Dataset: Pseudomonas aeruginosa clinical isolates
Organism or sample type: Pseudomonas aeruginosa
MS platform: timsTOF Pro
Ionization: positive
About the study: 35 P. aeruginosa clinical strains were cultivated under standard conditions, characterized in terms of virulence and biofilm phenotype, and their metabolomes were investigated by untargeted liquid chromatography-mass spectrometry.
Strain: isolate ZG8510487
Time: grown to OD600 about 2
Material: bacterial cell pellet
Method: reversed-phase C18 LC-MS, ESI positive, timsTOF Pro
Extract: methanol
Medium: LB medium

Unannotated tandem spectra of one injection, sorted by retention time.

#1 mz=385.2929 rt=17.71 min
abundant [20-100%]: 385.292
less abundant [5-20%]: 57.069 / 70.066 / 77.039 / 119.088 / 136.931 / 146.025 / 167.096 / 184.906
low abundance [0-5%]: 118.923 / 273.163 / 322.863

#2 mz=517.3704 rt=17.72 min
abundant [20-100%]: 517.370
less abundant [5-20%]: 85.102 / 122.951 / 124.080 / 136.905 / 176.062 / 194.117 / 240.919 / 256.021 / 345.003 / 361.962 / 372.163 / 413.262 / 473.305 / 485.295
low abundance [0-5%]: 61.009 / 140.903 / 189.053 / 385.173

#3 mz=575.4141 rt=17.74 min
abundant [20-100%]: 575.413
less abundant [5-20%]: 69.069 / 136.119 / 165.114 / 183.148 / 371.167 / 396.900 / 541.347
low abundance [0-5%]: 83.087 / 89.068 / 203.070 / 215.963 / 226.957 / 307.159 / 307.744 / 329.124 / 373.119 / 386.805 / 412.824 / 573.828

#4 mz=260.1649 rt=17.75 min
abundant [20-100%]: 146.061 / 147.067 / 260.163
less abundant [5-20%]: 97.071 / 104.052 / 116.068 / 118.064 / 133.052 / 136.921 / 142.069 / 143.073 / 158.056 / 175.064 / 187.056 / 188.071
low abundance [0-5%]: 115.055 / 166.063

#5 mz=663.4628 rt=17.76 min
abundant [20-100%]: 663.463
less abundant [5-20%]: 80.945 / 136.064 / 139.075 / 172.965 / 288.922 / 294.033 / 333.302 / 335.093 / 607.391 / 629.397 / 661.901
low abundance [0-5%]: 133.085 / 158.966 / 184.074 / 186.085 / 206.041 / 254.244 / 264.937 / 266.869 / 281.990 / 290.934 / 292.895 / 326.840 / 400.891 / 453.248 / 484.823 / 511.151 / 522.424 / 525.276 / 629.897 / 661.448

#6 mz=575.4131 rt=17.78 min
abundant [20-100%]: 575.414
less abundant [5-20%]: 55.054 / 86.059 / 95.086 / 96.088 / 110.074 / 128.952 / 165.209 / 178.136 / 211.144 / 278.143 / 286.830 / 331.258 / 372.906 / 541.340 / 573.422
low abundance [0-5%]: 165.113 / 206.102 / 370.848 / 455.269 / 493.405 / 543.399 / 573.396

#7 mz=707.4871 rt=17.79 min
abundant [20-100%]: 707.485
less abundant [5-20%]: 57.068 / 196.105 / 215.089 / 222.907 / 298.032 / 307.153 / 319.226 / 324.864 / 360.907 / 380.204 / 438.828 / 478.320 / 512.271 / 532.255
low abundance [0-5%]: 142.967 / 366.833

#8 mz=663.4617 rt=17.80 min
abundant [20-100%]: 90.975 / 663.462
less abundant [5-20%]: 56.057 / 89.058 / 105.068 / 111.042 / 140.084 / 170.039 / 176.070 / 206.986 / 226.951 / 262.896 / 294.944 / 328.297 / 328.842 / 335.140 / 434.888 / 479.301 / 484.809 / 512.101 / 522.475 / 546.300 / 598.305 / 629.396 / 644.378
low abundance [0-5%]: 135.103 / 321.204

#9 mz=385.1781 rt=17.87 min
abundant [20-100%]: 385.179
less abundant [5-20%]: 56.049 / 57.070 / 85.103 / 99.116 / 105.071 / 184.110 / 344.220
low abundance [0-5%]: 112.893 / 120.069 / 129.105 / 143.014 / 161.006 / 209.216 / 324.328 / 337.268

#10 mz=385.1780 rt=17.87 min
abundant [20-100%]: 385.179
less abundant [5-20%]: 59.049 / 81.071 / 83.084
low abundance [0-5%]: 70.980 / 83.048 / 132.076 / 143.068 / 156.954 / 349.181 / 383.235

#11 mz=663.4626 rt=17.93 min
abundant [20-100%]: 663.462
less abundant [5-20%]: 67.054 / 81.031 / 95.086 / 153.059 / 182.976 / 193.120 / 194.201 / 201.165 / 258.050 / 333.129 / 334.132 / 367.265 / 385.183 / 434.176 / 443.143 / 505.124 / 510.808 / 521.410 / 596.387 / 647.975

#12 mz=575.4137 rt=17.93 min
abundant [20-100%]: 575.413
less abundant [5-20%]: 55.051 / 70.066 / 110.073 / 113.101 / 134.061 / 163.149 / 169.105 / 190.125 / 264.196 / 347.090 / 382.794 / 385.183 / 475.399 / 507.102 / 529.234 / 541.344 / 570.230
low abundance [0-5%]: 157.185

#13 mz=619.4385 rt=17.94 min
abundant [20-100%]: 619.439
less abundant [5-20%]: 55.054 / 69.069 / 93.071 / 121.064 / 131.034 / 156.954 / 158.094 / 175.034 / 185.115 / 226.159 / 288.923 / 289.143 / 291.159 / 342.936 / 357.127 / 368.890 / 426.805 / 449.283 / 521.157 / 565.059
low abundance [0-5%]: 617.287

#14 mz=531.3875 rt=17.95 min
abundant [20-100%]: 531.384
less abundant [5-20%]: 69.071 / 80.061 / 139.075 / 198.129 / 218.952 / 226.159 / 281.076 / 394.001
low abundance [0-5%]: 337.277 / 386.327 / 415.183 / 484.434 / 491.269

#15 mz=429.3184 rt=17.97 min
abundant [20-100%]: 429.319
less abundant [5-20%]: 81.017 / 90.977 / 226.953 / 252.052
low abundance [0-5%]: 59.058 / 97.967 / 101.073 / 108.048 / 119.001 / 156.954 / 158.966 / 194.120 / 271.152 / 352.195 / 393.190

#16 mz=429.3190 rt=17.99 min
abundant [20-100%]: 429.318
less abundant [5-20%]: 158.964 / 226.949
low abundance [0-5%]: 46.986 / 57.069 / 90.975 / 101.068 / 130.048 / 156.957 / 165.115 / 175.040 / 180.105 / 184.988 / 226.965 / 311.257 / 320.190 / 338.178 / 387.172

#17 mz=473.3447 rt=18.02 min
abundant [20-100%]: 473.345
less abundant [5-20%]: 70.065 / 90.976 / 136.060 / 194.116 / 217.105 / 333.193 / 337.197
low abundance [0-5%]: 80.951 / 174.922 / 200.959

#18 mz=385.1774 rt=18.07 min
abundant [20-100%]: 385.177
less abundant [5-20%]: 55.055 / 59.061 / 64.977 / 67.053 / 84.908 / 105.037 / 105.070 / 110.071 / 118.918 / 120.080 / 135.004 / 135.117 / 137.095 / 149.063 / 151.145 / 159.119 / 184.994 / 237.022 / 237.951 / 277.289 / 282.252 / 300.040 / 370.205 / 383.219

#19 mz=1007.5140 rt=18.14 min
abundant [20-100%]: 523.246 / 524.249
less abundant [5-20%]: 224.944 / 507.270 / 525.249 / 784.988
low abundance [0-5%]: 64.976 / 106.951 / 254.192 / 312.862 / 395.215 / 785.046

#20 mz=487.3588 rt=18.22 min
abundant [20-100%]: 487.360
less abundant [5-20%]: 80.947 / 90.056 / 94.030 / 150.087 / 154.096 / 156.953 / 165.114 / 208.073 / 226.951 / 295.029 / 314.285 / 442.186 / 449.184 / 453.796 / 471.520 / 485.693
low abundance [0-5%]: 194.121

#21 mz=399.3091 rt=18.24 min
abundant [20-100%]: 399.307
less abundant [5-20%]: 80.947 / 81.018 / 90.976 / 194.116 / 210.110 / 341.162 / 355.237 / 380.315 / 397.365

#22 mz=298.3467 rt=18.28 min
abundant [20-100%]: 298.345
less abundant [5-20%]: 55.053 / 57.069 / 72.080 / 74.095 / 85.101 / 184.076 / 201.090 / 252.128 / 281.050 / 282.052
low abundance [0-5%]: 221.114

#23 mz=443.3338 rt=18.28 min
abundant [20-100%]: 443.334
less abundant [5-20%]: 73.046 / 132.989 / 134.994 / 158.102 / 176.064 / 203.104 / 214.088 / 216.908 / 248.065 / 294.880 / 341.015 / 385.180
low abundance [0-5%]: 96.921 / 113.106 / 136.930 / 320.115 / 385.087

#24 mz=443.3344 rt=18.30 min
abundant [20-100%]: 443.335
less abundant [5-20%]: 73.044 / 170.960 / 248.985 / 308.907 / 317.201 / 320.106 / 409.258 / 418.845
low abundance [0-5%]: 209.077 / 385.179

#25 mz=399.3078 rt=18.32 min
abundant [20-100%]: 399.308
less abundant [5-20%]: 67.002 / 94.027 / 123.067 / 129.071 / 130.070 / 149.017 / 171.106 / 173.081 / 192.099 / 227.084 / 271.219 / 311.290 / 314.197

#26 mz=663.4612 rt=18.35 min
abundant [20-100%]: 663.463
less abundant [5-20%]: 129.993 / 207.987 / 290.919
low abundance [0-5%]: 82.946 / 90.973 / 335.187 / 335.214 / 337.062 / 350.987 / 376.314 / 386.808 / 393.230 / 488.868 / 507.266 / 606.389

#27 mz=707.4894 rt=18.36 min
abundant [20-100%]: 707.487
less abundant [5-20%]: 90.975 / 125.001 / 170.087 / 176.068 / 184.072 / 184.921 / 215.981 / 232.897 / 244.890 / 311.013 / 339.185 / 376.319 / 377.322 / 378.312 / 454.167 / 515.256 / 564.469
low abundance [0-5%]: 188.034 / 289.178 / 292.933 / 318.910 / 366.834 / 398.146 / 434.864 / 451.776 / 547.470 / 641.819 / 705.473 / 705.697

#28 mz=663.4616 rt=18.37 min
abundant [20-100%]: 663.463
less abundant [5-20%]: 106.951 / 107.090 / 165.111
low abundance [0-5%]: 81.017 / 90.977 / 95.084 / 120.080 / 144.930 / 162.048 / 171.148 / 181.097 / 184.077 / 184.984 / 209.116 / 211.206 / 271.149 / 304.044 / 309.132 / 311.248 / 335.263 / 335.891 / 356.331 / 359.964 / 367.177 / 388.952 / 396.884 / 410.814 / 414.267 / 455.310 / 493.454 / 495.339 / 521.450 / 599.326 / 647.543

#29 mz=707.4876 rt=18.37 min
abundant [20-100%]: 707.487
less abundant [5-20%]: 57.068 / 134.088 / 252.235 / 275.062 / 312.261 / 322.868 / 376.318 / 540.714 / 547.862 / 566.523
low abundance [0-5%]: 151.076 / 162.052 / 176.980 / 265.140 / 327.250 / 334.783 / 355.286 / 369.128 / 381.345 / 435.937 / 460.761 / 528.733 / 529.259 / 547.472 / 548.810 / 605.017 / 636.217 / 689.357 / 689.564

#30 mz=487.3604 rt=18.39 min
abundant [20-100%]: 487.360
less abundant [5-20%]: 80.948 / 81.017 / 156.955 / 216.923 / 226.949 / 365.147 / 405.213
low abundance [0-5%]: 90.979 / 157.090 / 158.964 / 166.118 / 194.114 / 199.224 / 292.928 / 352.875

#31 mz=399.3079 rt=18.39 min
abundant [20-100%]: 399.310
less abundant [5-20%]: 81.018 / 102.095 / 138.909 / 165.093 / 192.086 / 193.080 / 204.955 / 210.108 / 311.271 / 311.297
low abundance [0-5%]: 80.947 / 175.146 / 306.052 / 315.131 / 331.167

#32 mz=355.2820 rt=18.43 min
abundant [20-100%]: 61.010 / 355.284
less abundant [5-20%]: 77.005 / 99.064 / 101.034 / 113.079 / 127.095 / 129.072
low abundance [0-5%]: 59.031 / 75.024 / 77.022 / 80.945 / 81.017 / 82.022 / 82.945 / 85.046 / 89.044 / 90.976 / 97.045 / 100.061 / 101.045 / 101.078 / 112.068 / 117.077 / 118.072 / 128.097 / 136.074 / 139.147 / 147.083 / 153.107 / 157.102 / 158.965 / 168.981 / 193.121 / 267.245 / 295.279

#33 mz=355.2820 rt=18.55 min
abundant [20-100%]: 99.063 / 355.284
less abundant [5-20%]: 59.031 / 61.009 / 63.008 / 69.071 / 71.032 / 73.045 / 75.024 / 77.005 / 81.016 / 85.045 / 85.100 / 89.040 / 90.976 / 101.041 / 102.046 / 103.057 / 112.086 / 117.075 / 127.097 / 149.100 / 175.149 / 198.129 / 220.936 / 237.201 / 295.282 / 296.285 / 323.150
low abundance [0-5%]: 59.068 / 81.069 / 95.029 / 97.047 / 131.087 / 167.122 / 198.086

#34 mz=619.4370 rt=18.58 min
abundant [20-100%]: 619.438
less abundant [5-20%]: 90.977 / 144.923 / 150.089 / 158.968 / 167.083 / 288.926 / 367.207 / 548.499
low abundance [0-5%]: 543.299 / 561.273 / 585.875

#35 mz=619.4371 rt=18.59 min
abundant [20-100%]: 619.435
less abundant [5-20%]: 107.047 / 156.953 / 174.131 / 192.036 / 200.950 / 209.170 / 221.160 / 223.911 / 224.944 / 226.952 / 266.874 / 289.155 / 290.916 / 293.182 / 308.179 / 385.194 / 437.228 / 438.786 / 482.257 / 573.194 / 585.875
low abundance [0-5%]: 202.122 / 313.269 / 324.873

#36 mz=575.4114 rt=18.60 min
abundant [20-100%]: 575.413
less abundant [5-20%]: 83.086 / 132.989 / 216.922 / 226.954 / 237.222 / 261.168 / 343.266
low abundance [0-5%]: 178.024 / 234.052 / 242.926 / 265.253 / 300.820 / 301.176 / 313.020 / 402.197

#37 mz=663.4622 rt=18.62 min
abundant [20-100%]: 663.464
less abundant [5-20%]: 55.052 / 136.061 / 138.937 / 164.923 / 165.113 / 168.081 / 185.888 / 198.982 / 206.892 / 214.911 / 216.925 / 226.949 / 289.167 / 294.183 / 400.966 / 428.795 / 464.289 / 485.788 / 487.161 / 529.252 / 548.980 / 580.693 / 614.303

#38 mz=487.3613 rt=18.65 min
abundant [20-100%]: 98.984 / 314.277 / 487.361
less abundant [5-20%]: 57.033 / 80.946 / 82.949 / 83.084 / 90.973 / 94.025 / 121.068 / 155.011 / 156.959 / 165.111 / 194.115 / 216.924 / 257.246 / 306.141 / 313.271 / 315.278
low abundance [0-5%]: 81.019 / 82.072 / 117.071 / 224.939 / 236.166 / 247.052 / 275.260 / 317.292 / 353.894

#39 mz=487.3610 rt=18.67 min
abundant [20-100%]: 487.362
less abundant [5-20%]: 57.069 / 75.044 / 80.947 / 90.976 / 98.984 / 132.989 / 148.934 / 155.011 / 156.018 / 165.112 / 222.243 / 247.056 / 313.258 / 313.276 / 314.282 / 453.291 / 457.292
low abundance [0-5%]: 139.151 / 163.111 / 167.101 / 174.024 / 216.923 / 226.949 / 292.922 / 316.276

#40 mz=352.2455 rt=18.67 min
abundant [20-100%]: 81.018 / 94.027 / 165.113 / 194.116
less abundant [5-20%]: 61.011 / 90.976 / 95.037 / 95.085 / 99.064 / 101.041 / 108.044 / 122.057 / 150.089 / 156.953 / 195.119 / 210.111
low abundance [0-5%]: 113.079 / 117.073 / 123.064 / 158.966 / 228.082 / 289.301
